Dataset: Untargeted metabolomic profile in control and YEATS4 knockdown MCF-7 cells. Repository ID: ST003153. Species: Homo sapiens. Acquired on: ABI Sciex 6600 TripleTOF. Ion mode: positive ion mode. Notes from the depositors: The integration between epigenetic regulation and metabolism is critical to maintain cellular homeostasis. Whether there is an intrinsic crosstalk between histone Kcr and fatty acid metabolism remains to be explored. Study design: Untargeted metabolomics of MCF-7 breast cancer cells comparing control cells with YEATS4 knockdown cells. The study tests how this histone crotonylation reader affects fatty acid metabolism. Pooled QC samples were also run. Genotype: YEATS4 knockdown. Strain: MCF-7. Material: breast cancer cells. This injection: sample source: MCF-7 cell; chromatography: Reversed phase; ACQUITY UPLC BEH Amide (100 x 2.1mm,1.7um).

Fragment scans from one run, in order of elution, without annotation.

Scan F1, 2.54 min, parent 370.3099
60.0836 / 8.3, 70.0299 / 7.7, 85.0312 / 62.7, 96.0091 / 5.6, 113.0384 / 100.0, 370.3069 / 15.2

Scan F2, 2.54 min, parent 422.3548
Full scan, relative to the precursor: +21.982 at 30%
60.0836 / 5.5, 85.0338 / 4.4, 86.0972 / 18.9, 98.0858 / 1.1, 98.9870 / 2.2, 125.0028 / 27.2, 136.0666 / 1.1, 166.0677 / 2.2, 169.0840 / 2.2, 184.0806 / 20.2, 223.1335 / 2.2, 283.0333 / 2.2, 370.3177 / 3.3, 422.3575 / 100.0

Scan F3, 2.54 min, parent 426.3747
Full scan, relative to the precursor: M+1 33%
60.0814 / 17.9, 85.0299 / 100.0, 367.3003 / 7.3, 426.3759 / 92.6

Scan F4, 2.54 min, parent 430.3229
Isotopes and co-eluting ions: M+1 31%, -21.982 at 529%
85.0299 / 33.1, 86.0998 / 24.2, 136.0666 / 5.2, 146.9853 / 5.2, 367.3003 / 6.9, 371.2459 / 57.2, 426.3759 / 100.0, 430.3200 / 13.9

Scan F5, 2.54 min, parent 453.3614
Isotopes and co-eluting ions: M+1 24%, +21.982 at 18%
82.0627 / 4.8, 86.0972 / 4.8, 114.0912 / 4.8, 123.1182 / 4.8, 136.0698 / 14.5, 137.0667 / 14.5, 184.0748 / 4.8, 209.1842 / 4.8, 227.1803 / 4.8, 228.1684 / 9.7, 312.0468 / 4.8, 322.2680 / 24.2, 371.2459 / 19.3, 435.3489 / 100.0

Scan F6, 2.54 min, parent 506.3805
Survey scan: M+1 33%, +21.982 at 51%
86.0985 / 4.2, 104.1119 / 38.4, 125.0044 / 2.1, 136.0649 / 2.1, 151.0564 / 2.1, 181.0310 / 5.2, 184.0825 / 4.2, 240.1067 / 4.2, 322.2629 / 2.1, 435.3431 / 5.2, 453.3539 / 3.1, 506.3840 / 100.0

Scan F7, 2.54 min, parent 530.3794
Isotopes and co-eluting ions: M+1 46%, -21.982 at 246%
86.0972 / 7.1, 149.0268 / 5.7, 471.3056 / 100.0, 506.3840 / 23.2, 530.3837 / 49.0

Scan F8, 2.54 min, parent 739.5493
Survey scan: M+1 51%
542.5085 / 7.7, 666.5093 / 37.0, 680.4741 / 21.5, 725.5826 / 100.0, 739.5461 / 33.3

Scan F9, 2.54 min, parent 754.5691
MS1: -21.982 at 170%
69.0689 / 1.0, 86.1024 / 3.1, 146.9887 / 2.1, 184.0844 / 2.1, 262.0631 / 2.1, 457.9046 / 2.1, 510.2877 / 2.1, 571.5016 / 4.1, 680.4705 / 4.1, 695.4915 / 15.7, 701.4007 / 2.1, 725.5712 / 2.1, 739.5422 / 13.5, 754.5688 / 100.0

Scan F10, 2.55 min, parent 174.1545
41.0413 / 6.4, 43.0579 / 22.7, 71.0509 / 60.9, 115.0826 / 100.0

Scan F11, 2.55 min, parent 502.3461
44.9089 / 5.9, 71.0498 / 11.8, 82.9423 / 5.9, 85.8978 / 5.9, 86.1024 / 11.8, 110.8940 / 5.9, 115.0781 / 5.9, 117.8993 / 5.9, 120.0931 / 5.9, 131.1093 / 5.9, 136.0633 / 5.9, 443.2785 / 100.0, 451.4051 / 11.8, 502.3504 / 36.3

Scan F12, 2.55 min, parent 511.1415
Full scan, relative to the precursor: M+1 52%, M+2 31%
51.0542 / 14.6, 64.0524 / 14.6, 85.0079 / 14.6, 125.1003 / 29.2, 126.0704 / 14.6, 184.0749 / 29.2, 195.0369 / 43.8, 207.0372 / 43.8, 247.0375 / 72.9, 267.0692 / 72.9, 379.0964 / 100.0, 443.2697 / 76.0, 484.0926 / 29.2, 502.3347 / 29.2

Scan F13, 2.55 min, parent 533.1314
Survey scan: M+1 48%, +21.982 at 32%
87.9800 / 5.5, 143.0170 / 7.3, 246.0445 / 5.5, 289.0491 / 100.0

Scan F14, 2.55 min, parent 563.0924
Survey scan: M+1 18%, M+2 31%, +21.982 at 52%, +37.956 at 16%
150.9890 / 5.5, 211.0115 / 5.5, 223.0202 / 8.3, 263.0173 / 11.0, 283.0333 / 41.0, 289.0443 / 17.2, 301.0558 / 5.5, 319.0142 / 59.7, 337.0205 / 5.5, 394.0695 / 8.3, 395.0633 / 100.0, 413.0744 / 5.5, 415.0819 / 5.5, 527.1199 / 59.6

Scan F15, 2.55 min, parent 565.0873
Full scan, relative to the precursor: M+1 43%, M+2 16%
148.0966 / 8.8, 154.9607 / 4.4, 164.9143 / 4.4, 184.0863 / 4.4, 189.1720 / 4.4, 223.0202 / 8.8, 263.0105 / 13.2, 283.0356 / 29.9, 321.0028 / 22.0, 395.0661 / 100.0, 397.0687 / 13.2, 527.1231 / 63.3, 529.1287 / 8.8, 545.1140 / 8.8

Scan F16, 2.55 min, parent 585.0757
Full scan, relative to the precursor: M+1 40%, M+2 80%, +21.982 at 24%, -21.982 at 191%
96.9243 / 8.9, 283.0309 / 8.9, 285.0038 / 8.9, 297.9887 / 13.4, 305.0190 / 8.9, 340.8341 / 8.9, 341.0002 / 29.0, 374.0430 / 8.9, 395.0717 / 17.9, 416.0532 / 35.4, 417.0542 / 95.9, 435.0587 / 8.9, 527.1134 / 17.9, 549.1014 / 100.0

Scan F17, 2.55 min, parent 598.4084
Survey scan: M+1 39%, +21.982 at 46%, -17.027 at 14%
184.0787 / 100.0, 598.4133 / 10.1

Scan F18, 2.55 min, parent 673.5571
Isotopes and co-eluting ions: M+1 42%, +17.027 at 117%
184.0787 / 100.0, 673.5630 / 8.9

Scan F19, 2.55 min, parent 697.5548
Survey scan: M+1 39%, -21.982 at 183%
86.0972 / 3.7, 184.0787 / 11.2, 514.4773 / 8.0, 638.4706 / 55.8, 673.5667 / 2.7, 697.5501 / 100.0

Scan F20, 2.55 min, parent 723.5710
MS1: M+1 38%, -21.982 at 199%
86.0998 / 4.2, 514.4869 / 2.5, 540.4908 / 8.1, 638.4919 / 8.3, 664.5009 / 36.4, 697.5649 / 16.0, 723.5777 / 100.0

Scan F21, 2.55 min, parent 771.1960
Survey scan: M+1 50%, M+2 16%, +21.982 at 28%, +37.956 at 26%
395.0633 / 23.3, 527.1134 / 100.0, 540.5104 / 7.3, 545.1205 / 9.1, 664.4972 / 23.1, 723.5663 / 80.7, 771.1939 / 17.1

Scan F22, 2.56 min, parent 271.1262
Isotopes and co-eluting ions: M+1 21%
70.0299 / 4.9, 96.0119 / 5.4, 113.0369 / 100.0, 136.0649 / 53.8

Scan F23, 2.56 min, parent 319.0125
56.9649 / 16.6, 69.0595 / 8.3, 81.0727 / 8.3, 82.9602 / 8.3, 98.9772 / 33.1, 110.9784 / 55.2, 136.0666 / 24.9, 150.9838 / 100.0, 168.9964 / 16.6, 196.1690 / 24.9, 211.0074 / 16.6, 239.1408 / 16.6, 256.1656 / 16.6, 274.1736 / 16.6

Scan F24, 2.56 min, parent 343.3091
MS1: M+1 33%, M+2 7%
98.9213 / 9.7, 183.1817 / 4.5, 240.2396 / 100.0

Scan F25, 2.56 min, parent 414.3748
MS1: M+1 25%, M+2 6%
57.0700 / 4.2, 60.0814 / 20.9, 81.0715 / 4.2, 83.0882 / 8.4, 85.0300 / 100.0, 95.0887 / 16.7, 136.0633 / 25.1, 137.1359 / 8.4, 144.1014 / 8.4, 240.2396 / 37.8, 279.1033 / 84.2, 355.2986 / 25.2, 371.2487 / 12.5, 414.3722 / 90.0

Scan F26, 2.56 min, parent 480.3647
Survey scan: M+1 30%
60.0803 / 1.8, 86.0998 / 7.5, 104.1090 / 23.3, 124.9997 / 2.6, 166.0696 / 1.1, 181.0292 / 4.7, 184.0806 / 7.2, 240.1132 / 5.2, 414.3722 / 1.1, 480.3614 / 100.0

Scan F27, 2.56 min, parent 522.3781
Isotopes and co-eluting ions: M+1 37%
184.0806 / 100.0, 506.3840 / 10.7, 522.3842 / 5.3

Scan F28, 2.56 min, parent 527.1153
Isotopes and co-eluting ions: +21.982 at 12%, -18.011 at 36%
136.0682 / 11.4, 150.9838 / 11.4, 184.0825 / 100.0, 207.0251 / 11.4, 211.0074 / 11.4, 223.0055 / 17.2, 235.0057 / 11.4, 263.0196 / 17.2, 283.0309 / 34.7, 339.0540 / 11.4, 355.3039 / 11.4, 395.0745 / 61.3, 504.3715 / 11.4, 522.3971 / 11.4

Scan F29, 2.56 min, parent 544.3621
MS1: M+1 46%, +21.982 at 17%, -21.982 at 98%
184.0787 / 100.0

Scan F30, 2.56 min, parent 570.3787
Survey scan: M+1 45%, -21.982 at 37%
184.0768 / 100.0, 186.0862 / 5.9, 397.0771 / 5.9

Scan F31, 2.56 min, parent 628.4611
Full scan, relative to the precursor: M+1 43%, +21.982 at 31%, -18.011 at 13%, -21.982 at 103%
66.9308 / 3.3, 84.9095 / 3.3, 86.0972 / 6.6, 89.9911 / 3.3, 104.1061 / 27.4, 105.0893 / 3.3, 125.0076 / 3.3, 184.0768 / 36.9, 258.1218 / 6.6, 267.0739 / 6.6, 474.8882 / 6.6, 570.3734 / 6.6, 610.4543 / 13.1, 628.4605 / 100.0

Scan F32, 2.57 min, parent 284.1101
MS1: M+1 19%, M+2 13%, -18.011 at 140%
136.0648 / 100.0

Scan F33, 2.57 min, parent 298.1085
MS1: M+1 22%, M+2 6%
61.0120 / 8.1, 75.0321 / 4.0, 87.0465 / 4.0, 122.0693 / 4.0, 124.0899 / 6.1, 136.0648 / 100.0, 144.0558 / 4.0, 145.0341 / 4.0, 163.0444 / 4.0, 298.1122 / 6.1

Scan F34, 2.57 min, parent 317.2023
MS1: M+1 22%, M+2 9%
58.9959 / 12.9, 67.0561 / 12.9, 81.0689 / 17.2, 84.0826 / 12.9, 87.0294 / 12.9, 93.0685 / 12.9, 95.0914 / 12.9, 97.0086 / 21.4, 147.0824 / 40.4, 196.1787 / 70.0, 237.1411 / 23.6, 254.1652 / 100.0, 272.1781 / 40.5, 300.1735 / 17.2

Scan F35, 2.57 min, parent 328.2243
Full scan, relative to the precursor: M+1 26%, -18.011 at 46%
57.0710 / 80.4, 97.0695 / 40.2, 138.0606 / 40.2, 140.1058 / 40.2, 180.0773 / 40.2, 184.1376 / 60.3, 194.1173 / 40.2, 196.1787 / 40.2, 208.1467 / 60.3, 209.1211 / 40.2, 211.0501 / 40.2, 236.1379 / 40.2, 254.1473 / 100.0, 310.2122 / 60.3

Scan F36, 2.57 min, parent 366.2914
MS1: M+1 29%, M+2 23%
42.0185 / 5.5, 44.0512 / 100.0, 85.0299 / 10.9, 113.0368 / 21.9, 142.0371 / 5.5, 154.9781 / 5.5, 163.2113 / 5.5, 216.9814 / 5.5, 220.9429 / 5.5, 226.7482 / 5.5, 236.1358 / 5.5, 240.0978 / 5.5, 245.7248 / 5.5, 247.1323 / 10.9

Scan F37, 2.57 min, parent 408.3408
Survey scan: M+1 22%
60.0814 / 9.5, 71.0758 / 2.8, 86.0972 / 25.6, 125.0027 / 37.9, 166.0694 / 1.7, 184.0785 / 25.2, 408.3405 / 100.0

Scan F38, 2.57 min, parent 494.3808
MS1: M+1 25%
86.0998 / 11.5, 104.1089 / 13.4, 125.0027 / 18.3, 184.0804 / 18.6, 240.1087 / 4.8, 408.3405 / 100.0, 494.3750 / 58.1

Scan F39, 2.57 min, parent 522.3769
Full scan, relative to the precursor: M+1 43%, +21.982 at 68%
184.0804 / 100.0

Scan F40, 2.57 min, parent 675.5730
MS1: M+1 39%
184.0804 / 100.0, 675.5775 / 10.7

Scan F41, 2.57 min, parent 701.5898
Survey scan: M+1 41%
184.0785 / 100.0, 701.5938 / 12.9

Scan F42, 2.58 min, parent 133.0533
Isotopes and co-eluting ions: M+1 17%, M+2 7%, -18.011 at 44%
40.9522 / 85.7, 42.0349 / 85.7, 44.0512 / 85.7, 45.0135 / 85.7, 47.0028 / 85.7, 53.0598 / 85.7, 56.0490 / 85.7, 64.8964 / 85.7, 67.9336 / 85.7, 74.9360 / 100.0, 103.0363 / 100.0, 105.0517 / 100.0, 105.8628 / 100.0, 105.9655 / 100.0

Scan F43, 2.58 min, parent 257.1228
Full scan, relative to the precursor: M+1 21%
69.0350 / 5.2, 80.0509 / 7.7, 80.9500 / 5.2, 81.0562 / 5.2, 82.0665 / 19.8, 85.0325 / 5.2, 97.0308 / 7.7, 108.0458 / 100.0, 109.0576 / 7.7, 111.0627 / 7.7, 125.0735 / 96.3, 133.0555 / 7.7, 149.0284 / 12.9, 240.0935 / 40.8

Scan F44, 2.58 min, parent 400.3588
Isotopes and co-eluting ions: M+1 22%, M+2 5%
60.0814 / 11.8, 85.0325 / 100.0, 239.2449 / 4.7, 341.2777 / 9.1, 400.3629 / 37.7

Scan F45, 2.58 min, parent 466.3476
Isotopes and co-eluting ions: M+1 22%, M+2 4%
85.0312 / 18.5, 86.0985 / 10.2, 104.1089 / 22.8, 125.0059 / 2.8, 166.0712 / 2.8, 181.0290 / 11.7, 184.0747 / 10.1, 239.2471 / 3.7, 240.1109 / 10.9, 294.3269 / 4.7, 341.2829 / 6.6, 400.3601 / 37.5, 448.3345 / 2.8, 466.3484 / 100.0

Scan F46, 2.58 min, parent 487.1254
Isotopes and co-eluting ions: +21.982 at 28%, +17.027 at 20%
99.0555 / 10.0, 104.1075 / 6.7, 123.0635 / 6.7, 136.0632 / 6.7, 151.0563 / 28.0, 155.0323 / 6.7, 185.0446 / 22.4, 213.0249 / 10.0, 217.0145 / 10.0, 258.0584 / 10.0, 311.0767 / 13.3, 339.0796 / 22.9, 384.0981 / 13.3, 466.3484 / 100.0

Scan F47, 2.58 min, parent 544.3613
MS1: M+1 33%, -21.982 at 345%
184.0804 / 100.0, 544.3559 / 6.5

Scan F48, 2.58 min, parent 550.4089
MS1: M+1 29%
184.0785 / 100.0, 550.4025 / 6.5

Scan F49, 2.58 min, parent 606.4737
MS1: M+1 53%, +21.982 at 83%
104.1104 / 58.7, 184.0804 / 100.0, 568.3575 / 14.8, 588.4641 / 13.6, 606.4706 / 99.8

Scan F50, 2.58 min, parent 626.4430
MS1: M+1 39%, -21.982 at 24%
86.0959 / 4.0, 104.1089 / 55.5, 184.0804 / 48.5, 258.1171 / 6.0, 588.4504 / 4.0, 606.4706 / 20.7, 608.4277 / 15.0, 626.4359 / 100.0

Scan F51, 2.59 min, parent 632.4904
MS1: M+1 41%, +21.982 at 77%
59.0423 / 2.1, 86.0933 / 2.1, 104.1132 / 28.2, 125.0012 / 2.1, 136.0599 / 2.1, 166.8310 / 2.1, 184.0766 / 46.7, 194.7679 / 2.1, 201.1545 / 2.1, 258.1171 / 2.1, 264.7636 / 2.1, 614.4709 / 13.9, 626.4395 / 24.5, 632.4935 / 100.0

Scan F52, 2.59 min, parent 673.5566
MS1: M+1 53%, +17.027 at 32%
184.0804 / 100.0, 673.5589 / 14.4

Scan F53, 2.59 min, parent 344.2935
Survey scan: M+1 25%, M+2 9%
60.0857 / 5.1, 81.0081 / 5.1, 85.0312 / 100.0, 88.0406 / 5.1, 91.0392 / 5.1, 98.9911 / 20.4, 109.1060 / 5.1, 139.0001 / 5.1, 174.9544 / 5.1, 195.0367 / 5.1, 198.1065 / 5.1, 201.7888 / 5.1, 229.1011 / 5.1, 285.2148 / 5.1

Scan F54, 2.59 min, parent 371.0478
55.0570 / 25.0, 60.0814 / 50.0, 71.0888 / 50.0, 83.0510 / 25.0, 85.0312 / 75.0, 94.9366 / 25.0, 101.0601 / 100.0, 111.0464 / 75.0, 126.0388 / 25.0, 129.0591 / 100.0, 136.0746 / 50.0, 147.0687 / 25.0, 169.2045 / 25.0, 192.9950 / 25.0

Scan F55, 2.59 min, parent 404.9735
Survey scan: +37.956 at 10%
87.9826 / 80.0, 112.8994 / 20.0, 119.9052 / 20.0, 136.0714 / 20.0, 137.0584 / 20.0, 144.1536 / 20.0, 154.9798 / 20.0, 156.0068 / 40.0, 168.9651 / 20.0, 203.1046 / 20.0, 225.0921 / 20.0, 228.1492 / 20.0, 246.0443 / 40.0, 289.0488 / 100.0

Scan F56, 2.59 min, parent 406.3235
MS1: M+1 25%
42.0449 / 7.8, 60.0803 / 15.6, 86.0985 / 39.0, 87.9733 / 7.8, 91.0567 / 7.8, 97.1014 / 7.8, 112.9023 / 7.8, 113.0039 / 7.8, 125.0027 / 100.0, 136.0665 / 15.6, 165.0856 / 7.8, 178.1663 / 15.6, 184.0785 / 52.7, 406.3295 / 94.4

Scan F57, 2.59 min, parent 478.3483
44.0494 / 8.3, 60.0846 / 4.1, 86.0985 / 20.7, 104.1075 / 26.3, 125.0090 / 4.1, 153.8220 / 4.1, 166.0676 / 4.1, 179.1920 / 4.1, 181.0404 / 8.3, 184.0861 / 8.3, 240.1109 / 20.7, 306.2939 / 8.3, 406.3210 / 12.4, 478.3425 / 100.0

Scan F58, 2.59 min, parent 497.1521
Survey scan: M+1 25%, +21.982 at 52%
69.0361 / 16.0, 71.8790 / 16.0, 80.9474 / 16.0, 82.9460 / 16.0, 97.0321 / 32.1, 104.1046 / 16.0, 113.0353 / 100.0, 114.0341 / 16.0, 123.1196 / 16.0, 195.0504 / 32.1, 255.0801 / 32.1, 400.9451 / 48.1, 439.1424 / 32.1, 478.3579 / 32.1

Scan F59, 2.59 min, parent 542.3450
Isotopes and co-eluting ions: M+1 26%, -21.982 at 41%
51.9599 / 4.7, 81.0764 / 4.7, 113.0069 / 4.7, 123.8927 / 4.7, 166.0694 / 4.7, 184.0785 / 100.0, 213.0966 / 4.7, 214.0825 / 4.7, 225.0689 / 4.7, 261.8059 / 4.7, 273.0877 / 4.7, 286.2505 / 4.7, 293.9195 / 4.7, 308.7733 / 4.7

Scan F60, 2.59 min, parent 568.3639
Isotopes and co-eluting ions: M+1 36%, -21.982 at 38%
184.0804 / 100.0, 568.3641 / 10.9

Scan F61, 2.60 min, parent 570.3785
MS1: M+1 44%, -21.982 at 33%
184.0785 / 100.0, 185.0866 / 4.2, 568.3541 / 5.6

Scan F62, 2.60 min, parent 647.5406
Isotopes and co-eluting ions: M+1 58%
184.0823 / 100.0, 647.5395 / 10.7

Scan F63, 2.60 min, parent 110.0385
43.0404 / 50.0, 50.0768 / 42.8, 54.0398 / 50.0, 55.0310 / 50.0, 56.0500 / 100.0, 58.0402 / 42.8, 58.9484 / 42.8, 65.0414 / 50.0, 66.0129 / 50.0, 67.0400 / 50.0, 82.0576 / 100.0, 83.0638 / 100.0, 93.0021 / 50.0, 99.0456 / 50.0

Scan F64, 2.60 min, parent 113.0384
40.0187 / 23.9, 42.0340 / 23.1, 43.0293 / 18.7, 53.0045 / 9.3, 67.0308 / 7.5, 68.0135 / 35.8, 70.0299 / 100.0, 81.0613 / 5.6, 95.0284 / 7.5, 96.0090 / 84.6, 113.0383 / 9.3

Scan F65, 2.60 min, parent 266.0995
55.0310 / 13.0, 67.0319 / 5.8, 82.0423 / 28.0, 92.0275 / 12.4, 94.0445 / 26.6, 110.0387 / 67.8, 119.0403 / 100.0, 120.0221 / 6.8, 136.0681 / 53.9, 137.0502 / 88.1

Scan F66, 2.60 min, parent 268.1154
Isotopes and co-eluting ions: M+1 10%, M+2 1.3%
136.0665 / 100.0

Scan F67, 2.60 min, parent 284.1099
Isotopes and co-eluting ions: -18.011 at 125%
136.0681 / 100.0

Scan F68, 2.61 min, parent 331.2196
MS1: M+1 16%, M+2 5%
76.0226 / 7.1, 81.0701 / 11.2, 95.0886 / 8.0, 97.0141 / 19.0, 137.0452 / 9.9, 210.1934 / 100.0, 225.1385 / 10.8, 234.1918 / 6.1, 251.1539 / 21.0, 268.1841 / 80.6, 285.2076 / 8.7, 286.1935 / 30.4, 314.1902 / 17.6, 331.2172 / 8.3

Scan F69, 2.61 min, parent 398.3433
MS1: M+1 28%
60.0825 / 20.0, 85.0312 / 100.0, 144.1030 / 5.6, 210.1914 / 18.5, 219.2166 / 5.1, 268.1795 / 15.4, 286.2006 / 6.5, 314.1927 / 5.3, 339.2633 / 8.1, 398.3435 / 42.7

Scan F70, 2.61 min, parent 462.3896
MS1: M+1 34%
60.0836 / 3.7, 85.0312 / 6.2, 86.0985 / 14.6, 125.0012 / 20.3, 135.1238 / 2.5, 166.0730 / 2.5, 184.0766 / 14.7, 339.2685 / 3.7, 340.0326 / 2.5, 341.0258 / 6.2, 378.1144 / 2.5, 398.3351 / 6.2, 429.0990 / 2.5, 462.3871 / 100.0

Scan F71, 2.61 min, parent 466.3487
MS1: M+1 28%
44.0494 / 1.5, 60.0825 / 2.8, 86.0985 / 9.1, 104.1104 / 32.0, 125.0043 / 2.5, 166.0658 / 1.5, 181.0271 / 6.2, 184.0804 / 6.4, 240.1065 / 7.1, 294.3340 / 2.0, 312.3445 / 1.5, 462.3901 / 6.6, 466.3452 / 100.0

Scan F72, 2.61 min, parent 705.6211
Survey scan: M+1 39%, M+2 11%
86.0972 / 5.5, 184.0804 / 100.0, 480.3672 / 44.6, 705.6123 / 22.5

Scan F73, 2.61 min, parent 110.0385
41.0512 / 28.6, 42.0340 / 33.3, 42.9556 / 28.6, 43.9691 / 28.6, 55.0309 / 33.3, 56.0500 / 66.7, 57.9834 / 33.3, 66.0357 / 100.0, 67.0422 / 66.7, 81.0485 / 66.7, 82.0409 / 33.3, 83.0625 / 66.7, 93.0481 / 33.3, 105.0401 / 33.3

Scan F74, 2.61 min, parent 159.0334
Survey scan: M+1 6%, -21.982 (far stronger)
55.0309 / 18.4, 67.0296 / 11.0, 82.0435 / 24.8, 92.0247 / 7.5, 94.0417 / 16.2, 110.0386 / 72.1, 119.0387 / 100.0, 137.0500 / 68.6

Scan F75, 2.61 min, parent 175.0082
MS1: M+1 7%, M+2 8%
77.0430 / 7.2, 91.0566 / 7.2, 103.0561 / 7.2, 104.0529 / 7.2, 130.0668 / 91.2, 132.0473 / 100.0, 146.0648 / 7.2, 156.0716 / 7.2, 157.0810 / 7.2, 158.0671 / 7.2

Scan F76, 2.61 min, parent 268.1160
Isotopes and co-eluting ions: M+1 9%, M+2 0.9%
136.0663 / 100.0

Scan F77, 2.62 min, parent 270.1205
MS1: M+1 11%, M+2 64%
136.0663 / 100.0, 137.0681 / 6.8

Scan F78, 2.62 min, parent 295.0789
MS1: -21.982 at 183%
159.0333 / 100.0

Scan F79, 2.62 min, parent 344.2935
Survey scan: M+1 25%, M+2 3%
85.0311 / 100.0, 98.9854 / 5.9, 109.1059 / 4.4, 159.0316 / 33.2, 183.1814 / 4.4, 344.2904 / 11.9

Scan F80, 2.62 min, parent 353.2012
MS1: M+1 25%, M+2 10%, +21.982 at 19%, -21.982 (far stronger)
40.0400 / 6.6, 44.9248 / 6.6, 80.9511 / 13.2, 85.0285 / 13.2, 94.8721 / 6.6, 105.0675 / 6.6, 111.0448 / 6.6, 114.1556 / 6.6, 128.0520 / 13.2, 133.0926 / 6.6, 159.0333 / 36.1, 181.0194 / 32.9, 275.2189 / 100.0, 353.1977 / 13.2

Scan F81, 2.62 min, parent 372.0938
60.0824 / 9.9, 85.0298 / 97.2, 136.0647 / 100.0, 313.2465 / 6.7

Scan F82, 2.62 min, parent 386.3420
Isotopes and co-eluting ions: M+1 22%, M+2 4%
60.0813 / 9.9, 85.0311 / 100.0, 136.0663 / 21.7, 327.2694 / 5.9, 372.3346 / 7.9, 386.3402 / 23.7

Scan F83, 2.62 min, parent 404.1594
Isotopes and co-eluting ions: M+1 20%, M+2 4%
136.0663 / 100.0, 268.1148 / 16.8

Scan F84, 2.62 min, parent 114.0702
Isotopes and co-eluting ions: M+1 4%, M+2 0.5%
43.0311 / 12.7, 44.0521 / 100.0

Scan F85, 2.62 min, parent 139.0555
44.0540 / 15.3, 55.0309 / 20.5, 67.0296 / 15.3, 82.0409 / 43.1, 83.0432 / 20.5, 84.0426 / 15.3, 94.0472 / 20.5, 95.0420 / 15.3, 112.0437 / 100.0, 114.0715 / 15.3, 119.0402 / 73.9, 121.0434 / 75.6, 122.0273 / 15.3, 139.0530 / 91.8

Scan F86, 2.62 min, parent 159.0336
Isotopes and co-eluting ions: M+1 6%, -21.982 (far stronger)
76.9370 / 50.0, 82.0473 / 25.0, 95.0639 / 25.0, 103.0504 / 25.0, 110.9441 / 25.0, 112.0437 / 25.0, 115.0583 / 25.0, 117.0643 / 50.0, 118.0701 / 25.0, 119.0402 / 50.0, 121.0311 / 25.0, 130.0716 / 100.0, 132.0828 / 50.0, 139.0580 / 50.0

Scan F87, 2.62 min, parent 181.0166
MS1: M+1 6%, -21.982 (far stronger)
45.0464 / 11.7, 54.9871 / 7.8, 98.9784 / 100.0, 122.0645 / 7.8, 125.1095 / 7.8

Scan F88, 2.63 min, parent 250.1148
44.0512 / 6.0, 114.0700 / 100.0

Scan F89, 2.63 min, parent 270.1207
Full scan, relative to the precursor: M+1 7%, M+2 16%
114.0700 / 62.5, 136.0663 / 100.0, 137.0681 / 36.2, 138.0687 / 17.6

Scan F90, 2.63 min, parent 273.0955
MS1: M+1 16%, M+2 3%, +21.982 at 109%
137.0500 / 100.0

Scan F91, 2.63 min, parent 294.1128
136.0647 / 12.2, 137.0517 / 100.0
